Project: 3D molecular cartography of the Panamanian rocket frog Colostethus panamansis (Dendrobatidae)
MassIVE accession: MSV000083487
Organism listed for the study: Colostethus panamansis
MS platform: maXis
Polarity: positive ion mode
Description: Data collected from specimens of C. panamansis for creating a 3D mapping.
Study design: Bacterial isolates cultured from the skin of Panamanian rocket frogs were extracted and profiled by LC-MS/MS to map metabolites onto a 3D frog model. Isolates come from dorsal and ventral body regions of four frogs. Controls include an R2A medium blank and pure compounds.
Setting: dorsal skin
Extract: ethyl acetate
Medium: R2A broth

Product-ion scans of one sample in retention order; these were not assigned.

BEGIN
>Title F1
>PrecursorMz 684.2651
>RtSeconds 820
"m/z","Rel. Int."
"167.081","0.29"
"225.078","0.32"
"239.130","0.37"
"299.103","0.22"
"341.066","0.19"
"355.119","0.44"
"359.080","1.00"
"360.084","0.35"
"429.146","0.53"
"430.147","0.24"
END

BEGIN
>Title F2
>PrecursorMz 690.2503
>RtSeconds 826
"m/z","Rel. Int."
"167.080","0.41"
"239.130","0.46"
"241.128","0.44"
"357.124","0.52"
"359.082","0.37"
"360.083","0.54"
"361.079","1.00"
"362.079","0.57"
"431.149","0.55"
"432.153","0.54"
END

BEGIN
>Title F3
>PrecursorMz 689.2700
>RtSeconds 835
"m/z","Rel. Int."
"167.083","0.46"
"225.085","0.42"
"239.133","0.66"
"343.070","0.37"
"355.122","0.41"
"357.122","0.85"
"359.088","0.64"
"360.093","0.39"
"361.079","1.00"
"431.147","0.64"
END

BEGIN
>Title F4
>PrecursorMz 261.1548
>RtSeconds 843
"m/z","Rel. Int."
"105.013","0.87"
"124.125","0.93"
"129.075","0.79"
"133.976","0.75"
"137.069","0.75"
"147.071","0.96"
"150.017","1.00"
"176.118","0.82"
"216.211","0.71"
"220.146","0.80"
END

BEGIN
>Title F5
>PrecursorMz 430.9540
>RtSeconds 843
"m/z","Rel. Int."
"158.990","1.00"
"226.984","0.24"
"228.064","0.08"
"247.109","0.09"
"248.032","0.08"
"253.066","0.09"
"254.036","0.08"
"273.177","0.08"
"303.115","0.08"
"429.354","0.14"
END

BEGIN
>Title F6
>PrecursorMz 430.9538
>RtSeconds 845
"m/z","Rel. Int."
"158.986","1.00"
"159.989","0.07"
"162.069","0.09"
"172.066","0.09"
"173.005","0.08"
"213.092","0.07"
"226.043","0.07"
"226.987","0.52"
"227.987","0.09"
"429.377","0.11"
END

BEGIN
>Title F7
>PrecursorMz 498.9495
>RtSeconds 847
"m/z","Rel. Int."
"158.987","1.00"
"176.096","0.04"
"182.041","0.04"
"226.983","0.82"
"248.028","0.28"
"251.065","0.05"
"317.045","0.06"
"364.166","0.05"
"440.233","0.04"
"497.405","0.04"
END

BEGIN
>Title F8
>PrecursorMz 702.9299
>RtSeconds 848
"m/z","Rel. Int."
"158.988","0.21"
"226.986","1.00"
"227.990","0.03"
"294.982","0.04"
"362.980","0.16"
"430.983","0.04"
END

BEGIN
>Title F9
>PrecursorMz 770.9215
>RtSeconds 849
"m/z","Rel. Int."
"158.988","0.12"
"226.984","1.00"
"227.990","0.06"
"294.984","0.06"
"362.979","0.22"
"430.980","0.17"
END

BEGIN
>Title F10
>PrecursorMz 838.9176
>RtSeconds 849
"m/z","Rel. Int."
"158.987","0.14"
"226.985","1.00"
"227.988","0.04"
"294.984","0.06"
"362.982","0.38"
"430.980","0.26"
"498.975","0.08"
END

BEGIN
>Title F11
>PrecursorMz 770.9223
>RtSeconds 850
"m/z","Rel. Int."
"158.987","0.09"
"226.984","1.00"
"227.989","0.03"
"294.980","0.05"
"362.980","0.23"
"430.978","0.11"
END

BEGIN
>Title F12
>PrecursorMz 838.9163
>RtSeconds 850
"m/z","Rel. Int."
"158.986","0.08"
"226.985","1.00"
"294.981","0.11"
"362.977","0.42"
"430.978","0.28"
"498.977","0.07"
"566.969","0.05"
END

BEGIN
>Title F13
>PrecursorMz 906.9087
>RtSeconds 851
"m/z","Rel. Int."
"158.988","0.08"
"226.985","1.00"
"294.983","0.11"
"362.980","0.56"
"430.979","0.48"
"431.978","0.03"
"498.971","0.12"
"566.971","0.15"
"634.973","0.04"
END

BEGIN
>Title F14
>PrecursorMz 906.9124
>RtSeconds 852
"m/z","Rel. Int."
"158.986","0.11"
"226.985","1.00"
"227.982","0.04"
"294.983","0.11"
"362.980","0.58"
"430.979","0.49"
"431.984","0.04"
"498.976","0.16"
"566.974","0.08"
"634.960","0.05"
END

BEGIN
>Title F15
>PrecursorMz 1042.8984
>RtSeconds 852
"m/z","Rel. Int."
"158.985","0.14"
"226.984","1.00"
"362.979","0.52"
"430.977","0.89"
"431.974","0.09"
"498.981","0.42"
"566.968","0.33"
"634.984","0.21"
"702.980","0.18"
"770.950","0.09"
END

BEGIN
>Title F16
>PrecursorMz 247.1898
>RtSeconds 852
"m/z","Rel. Int."
"107.077","0.06"
"122.114","0.05"
"124.104","1.00"
"134.099","0.05"
"137.040","0.06"
"148.106","0.26"
"163.120","0.06"
"163.145","0.07"
"165.135","0.20"
"213.030","0.06"
END

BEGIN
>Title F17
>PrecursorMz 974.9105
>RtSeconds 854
"m/z","Rel. Int."
"158.982","0.09"
"226.985","1.00"
"294.978","0.13"
"362.980","0.80"
"430.979","0.74"
"432.981","0.09"
"498.972","0.20"
"566.984","0.31"
"634.965","0.10"
"702.987","0.13"
END

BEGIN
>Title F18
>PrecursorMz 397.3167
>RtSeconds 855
"m/z","Rel. Int."
"126.112","0.06"
"194.113","0.10"
"225.195","0.05"
"234.147","0.15"
"236.165","0.10"
"256.171","0.05"
"291.214","0.56"
"292.214","0.09"
"336.277","1.00"
"337.280","0.22"
END

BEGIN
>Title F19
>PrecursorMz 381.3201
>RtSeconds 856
"m/z","Rel. Int."
"126.109","0.23"
"178.111","0.16"
"206.142","0.17"
"225.191","0.25"
"234.147","0.46"
"279.212","0.17"
"291.212","0.96"
"292.219","0.17"
"336.277","1.00"
"337.279","0.22"
END

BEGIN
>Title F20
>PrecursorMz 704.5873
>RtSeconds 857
"m/z","Rel. Int."
"95.103","0.10"
"121.120","0.06"
"137.147","0.09"
"158.992","0.06"
"226.984","0.12"
"239.273","0.08"
"561.566","0.09"
"563.589","1.00"
"564.592","0.29"
"565.600","0.11"
END

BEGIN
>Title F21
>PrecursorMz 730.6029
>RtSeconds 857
"m/z","Rel. Int."
"164.035","0.06"
"265.292","0.06"
"339.345","0.06"
"393.121","0.05"
"587.589","0.06"
"589.607","1.00"
"590.608","0.42"
"591.620","0.15"
"593.597","0.06"
"727.599","0.05"
END

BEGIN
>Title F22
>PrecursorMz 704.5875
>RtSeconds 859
"m/z","Rel. Int."
"123.136","0.04"
"218.953","0.04"
"239.269","0.05"
"251.277","0.06"
"294.320","0.05"
"561.571","0.07"
"562.577","0.04"
"563.586","1.00"
"564.595","0.27"
"565.598","0.11"
END

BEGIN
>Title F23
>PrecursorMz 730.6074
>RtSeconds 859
"m/z","Rel. Int."
"149.155","0.08"
"184.106","0.08"
"265.290","0.13"
"266.288","0.08"
"325.325","0.08"
"339.340","0.09"
"589.604","1.00"
"590.605","0.45"
"591.616","0.49"
"592.626","0.11"
END

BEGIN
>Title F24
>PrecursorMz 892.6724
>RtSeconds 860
"m/z","Rel. Int."
"265.297","0.07"
"268.093","0.08"
"427.292","0.06"
"589.356","0.08"
"589.518","0.06"
"589.608","1.00"
"590.613","0.49"
"591.613","0.18"
"593.608","0.07"
"856.698","0.05"
END

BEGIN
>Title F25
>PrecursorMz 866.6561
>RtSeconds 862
"m/z","Rel. Int."
"109.118","0.08"
"188.122","0.15"
"206.138","0.07"
"286.103","0.09"
"304.129","0.07"
"325.331","0.07"
"563.587","1.00"
"564.591","0.48"
"565.594","0.09"
"830.698","0.07"
END

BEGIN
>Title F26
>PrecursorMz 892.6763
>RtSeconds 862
"m/z","Rel. Int."
"111.132","0.11"
"188.120","0.07"
"220.063","0.08"
"265.286","0.09"
"304.133","0.25"
"401.253","0.07"
"589.605","1.00"
"590.613","0.45"
"591.615","0.11"
"692.085","0.06"
END

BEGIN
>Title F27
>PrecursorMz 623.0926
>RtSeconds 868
"m/z","Rel. Int."
"332.005","0.12"
"394.031","0.23"
"414.046","0.14"
"416.036","0.14"
"456.060","0.20"
"476.067","0.23"
"478.064","0.31"
"540.090","1.00"
"541.091","0.11"
"558.102","0.32"
END

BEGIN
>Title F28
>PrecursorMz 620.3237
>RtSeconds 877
"m/z","Rel. Int."
"332.003","0.12"
"352.014","0.08"
"394.030","0.18"
"414.043","0.12"
"416.035","0.13"
"456.053","0.19"
"476.066","0.22"
"478.062","0.27"
"540.086","1.00"
"558.099","0.31"
END

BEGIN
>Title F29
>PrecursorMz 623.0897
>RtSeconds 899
"m/z","Rel. Int."
"332.004","0.13"
"394.030","0.28"
"414.040","0.19"
"416.036","0.16"
"456.055","0.21"
"476.066","0.29"
"478.063","0.40"
"540.087","1.00"
"541.088","0.13"
"558.102","0.34"
END

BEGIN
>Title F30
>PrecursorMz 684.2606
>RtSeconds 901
"m/z","Rel. Int."
"129.121","0.17"
"239.129","0.14"
"270.158","0.10"
"355.131","0.13"
"359.087","0.13"
"363.079","0.12"
"429.154","0.19"
"451.199","0.11"
"622.123","1.00"
"623.141","0.18"
END

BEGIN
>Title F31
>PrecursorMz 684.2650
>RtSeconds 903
"m/z","Rel. Int."
"201.157","0.10"
"239.137","0.21"
"355.129","0.14"
"356.114","0.14"
"429.146","0.10"
"493.547","0.14"
"573.414","0.11"
"622.122","1.00"
"623.118","0.18"
"674.429","0.12"
END

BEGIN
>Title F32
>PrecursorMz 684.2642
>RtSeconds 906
"m/z","Rel. Int."
"167.079","0.09"
"239.132","0.17"
"341.073","0.08"
"355.123","0.15"
"359.079","0.16"
"555.885","0.08"
"579.914","0.08"
"618.304","0.12"
"622.129","1.00"
"623.139","0.12"
END

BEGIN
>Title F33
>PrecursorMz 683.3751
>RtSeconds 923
"m/z","Rel. Int."
"167.107","0.11"
"221.120","0.11"
"239.129","0.12"
"285.054","0.10"
"355.122","0.14"
"359.082","0.20"
"392.233","0.12"
"540.096","0.10"
"622.127","1.00"
"623.122","0.20"
END

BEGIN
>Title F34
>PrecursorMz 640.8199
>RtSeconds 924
"m/z","Rel. Int."
"169.162","0.50"
"189.110","0.88"
"196.074","0.52"
"436.232","0.53"
"541.789","0.49"
"557.719","0.55"
"584.381","0.61"
"588.366","0.54"
"599.360","0.80"
"602.112","1.00"
END

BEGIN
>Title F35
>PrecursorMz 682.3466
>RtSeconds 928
"m/z","Rel. Int."
"167.082","0.07"
"181.129","0.07"
"239.121","0.07"
"409.220","0.07"
"429.158","0.10"
"514.820","0.05"
"538.291","0.06"
"569.847","0.05"
"622.125","1.00"
"623.137","0.16"
END

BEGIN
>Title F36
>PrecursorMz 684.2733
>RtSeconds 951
"m/z","Rel. Int."
"281.092","0.06"
"359.081","0.11"
"407.266","0.07"
"430.166","0.05"
"520.557","0.05"
"540.088","0.16"
"555.378","0.06"
"622.124","1.00"
"622.263","0.05"
"623.127","0.16"
END

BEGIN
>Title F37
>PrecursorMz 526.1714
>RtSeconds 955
"m/z","Rel. Int."
"110.087","0.15"
"152.081","1.00"
"194.097","0.27"
"278.129","0.16"
"296.148","0.27"
"314.161","0.38"
"418.271","0.12"
"430.046","0.10"
"430.435","0.11"
"519.798","0.11"
END

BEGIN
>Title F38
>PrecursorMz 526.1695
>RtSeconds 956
"m/z","Rel. Int."
"110.085","0.16"
"152.080","1.00"
"176.087","0.17"
"178.096","0.23"
"194.099","0.14"
"205.145","0.13"
"260.123","0.14"
"278.128","0.27"
"296.146","0.21"
"314.159","0.75"
END

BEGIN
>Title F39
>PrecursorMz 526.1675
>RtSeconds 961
"m/z","Rel. Int."
"152.080","1.00"
"153.081","0.07"
"176.084","0.13"
"194.099","0.35"
"260.127","0.06"
"278.129","0.21"
"296.147","0.17"
"314.157","0.84"
"315.168","0.10"
"358.234","0.06"
END

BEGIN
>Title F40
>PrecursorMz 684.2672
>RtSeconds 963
"m/z","Rel. Int."
"167.084","0.05"
"341.074","0.05"
"355.116","0.05"
"476.071","0.05"
"526.519","0.05"
"540.088","0.11"
"604.195","0.04"
"622.126","1.00"
"623.127","0.19"
"624.113","0.04"
END

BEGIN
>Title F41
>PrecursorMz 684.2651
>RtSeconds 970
"m/z","Rel. Int."
"136.060","0.04"
"152.081","0.11"
"240.132","0.04"
"267.142","0.04"
"299.104","0.08"
"360.102","0.04"
"478.065","0.05"
"540.096","0.06"
"622.126","1.00"
"623.128","0.14"
END

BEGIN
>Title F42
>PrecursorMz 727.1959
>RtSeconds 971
"m/z","Rel. Int."
"152.080","1.00"
"153.082","0.13"
"364.126","0.36"
"365.131","0.07"
"622.133","0.04"
END

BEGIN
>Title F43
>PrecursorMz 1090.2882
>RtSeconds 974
"m/z","Rel. Int."
"152.080","0.43"
"174.067","0.07"
"343.248","0.05"
"364.124","1.00"
"365.127","0.14"
"386.113","0.06"
"727.238","0.20"
"728.228","0.07"
"749.218","0.05"
"1073.216","0.04"
END

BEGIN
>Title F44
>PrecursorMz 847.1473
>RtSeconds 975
"m/z","Rel. Int."
"98.054","0.11"
"152.081","0.61"
"164.127","0.09"
"200.187","0.09"
"302.220","0.09"
"364.114","0.24"
"386.109","1.00"
"387.116","0.20"
"749.247","0.09"
"765.187","0.14"
END

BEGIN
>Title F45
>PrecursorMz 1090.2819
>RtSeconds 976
"m/z","Rel. Int."
"112.070","0.04"
"152.083","0.21"
"153.080","0.07"
"174.067","0.07"
"206.143","0.05"
"364.123","1.00"
"365.119","0.10"
"386.107","0.04"
"727.244","0.27"
"728.250","0.15"
END

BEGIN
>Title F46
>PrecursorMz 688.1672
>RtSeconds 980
"m/z","Rel. Int."
"152.079","1.00"
"152.109","0.04"
"153.082","0.12"
"179.157","0.07"
"269.038","0.04"
"285.125","0.06"
"314.156","0.08"
"359.074","0.04"
"364.124","0.29"
"381.218","0.04"
END

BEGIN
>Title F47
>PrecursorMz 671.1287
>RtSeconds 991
"m/z","Rel. Int."
"98.052","0.05"
"112.066","0.08"
"152.082","0.19"
"177.024","0.04"
"235.037","0.10"
"320.160","0.05"
"347.081","1.00"
"348.089","0.10"
"622.120","0.04"
"623.134","0.05"
END

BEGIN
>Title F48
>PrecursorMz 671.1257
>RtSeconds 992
"m/z","Rel. Int."
"120.985","0.04"
"152.083","0.16"
"177.021","0.04"
"235.042","0.08"
"347.081","1.00"
"348.078","0.11"
"364.137","0.04"
"385.237","0.05"
"622.120","0.06"
"624.163","0.04"
END

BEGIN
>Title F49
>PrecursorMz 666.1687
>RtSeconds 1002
"m/z","Rel. Int."
"97.045","0.70"
"152.081","0.12"
"163.092","0.06"
"189.113","0.07"
"213.055","0.08"
"226.130","0.07"
"325.101","0.31"
"347.085","0.06"
"622.128","1.00"
"623.121","0.18"
END

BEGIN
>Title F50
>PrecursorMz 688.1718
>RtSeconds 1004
"m/z","Rel. Int."
"152.081","1.00"
"226.119","0.11"
"232.990","0.17"
"254.134","0.24"
"314.162","0.24"
"359.084","0.14"
"361.081","0.15"
"369.064","0.17"
"381.063","0.13"
"399.070","0.10"
END

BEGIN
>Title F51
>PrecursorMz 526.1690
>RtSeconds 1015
"m/z","Rel. Int."
"112.072","0.08"
"152.081","1.00"
"176.090","0.18"
"188.076","0.08"
"278.139","0.08"
"296.166","0.14"
"314.161","0.57"
"404.058","0.08"
"480.702","0.08"
"514.332","0.09"
END

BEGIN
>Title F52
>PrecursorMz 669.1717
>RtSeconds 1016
"m/z","Rel. Int."
"97.040","0.08"
"112.070","0.16"
"152.079","0.47"
"153.087","0.07"
"335.968","0.06"
"347.089","0.11"
"540.093","0.16"
"558.106","0.07"
"622.131","1.00"
"623.141","0.13"
END

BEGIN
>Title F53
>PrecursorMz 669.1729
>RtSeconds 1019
"m/z","Rel. Int."
"152.083","0.38"
"153.078","0.08"
"355.116","0.07"
"420.146","0.13"
"479.037","0.07"
"509.089","0.08"
"540.093","0.09"
"560.160","0.07"
"622.127","1.00"
"623.139","0.08"
END

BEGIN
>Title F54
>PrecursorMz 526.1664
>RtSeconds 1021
"m/z","Rel. Int."
"136.086","0.06"
"152.082","1.00"
"153.065","0.08"
"194.095","0.05"
"213.050","0.06"
"218.104","0.05"
"278.126","0.05"
"296.144","0.13"
"314.156","0.28"
"315.165","0.09"
END

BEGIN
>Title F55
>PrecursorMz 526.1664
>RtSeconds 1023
"m/z","Rel. Int."
"127.060","0.05"
"135.050","0.09"
"152.080","1.00"
"153.086","0.05"
"194.095","0.10"
"213.048","0.18"
"260.124","0.05"
"296.142","0.07"
"314.160","0.29"
"339.102","0.04"
END

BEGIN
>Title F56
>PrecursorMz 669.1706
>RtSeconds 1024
"m/z","Rel. Int."
"150.098","0.05"
"152.079","0.29"
"227.112","0.06"
"231.013","0.05"
"353.156","0.06"
"416.029","0.05"
"420.152","0.14"
"558.089","0.05"
"622.126","1.00"
"623.135","0.14"
END

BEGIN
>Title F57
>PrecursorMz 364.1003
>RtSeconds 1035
"m/z","Rel. Int."
"107.069","0.08"
"152.081","1.00"
"152.115","0.08"
"153.067","0.12"
"153.083","0.12"
"154.091","0.06"
"162.098","0.07"
"171.080","0.14"
"245.943","0.09"
"247.967","0.06"
END

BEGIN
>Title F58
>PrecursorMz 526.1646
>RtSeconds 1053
"m/z","Rel. Int."
"117.073","0.09"
"135.052","0.11"
"152.081","1.00"
"153.087","0.11"
"176.081","0.08"
"194.096","0.26"
"204.085","0.11"
"218.110","0.08"
"296.149","0.16"
"314.159","0.57"
END

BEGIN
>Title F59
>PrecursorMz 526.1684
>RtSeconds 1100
"m/z","Rel. Int."
"152.082","1.00"
"153.085","0.05"
"176.088","0.05"
"194.097","0.08"
"213.051","0.12"
"278.144","0.07"
"296.148","0.24"
"314.161","0.49"
"315.169","0.12"
"316.161","0.04"
END

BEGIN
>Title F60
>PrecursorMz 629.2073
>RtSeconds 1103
"m/z","Rel. Int."
"97.042","0.10"
"152.081","1.00"
"153.078","0.08"
"208.118","0.07"
"213.045","0.12"
"254.135","0.22"
"255.133","0.09"
"325.173","0.08"
"478.176","0.28"
"626.140","0.07"
END
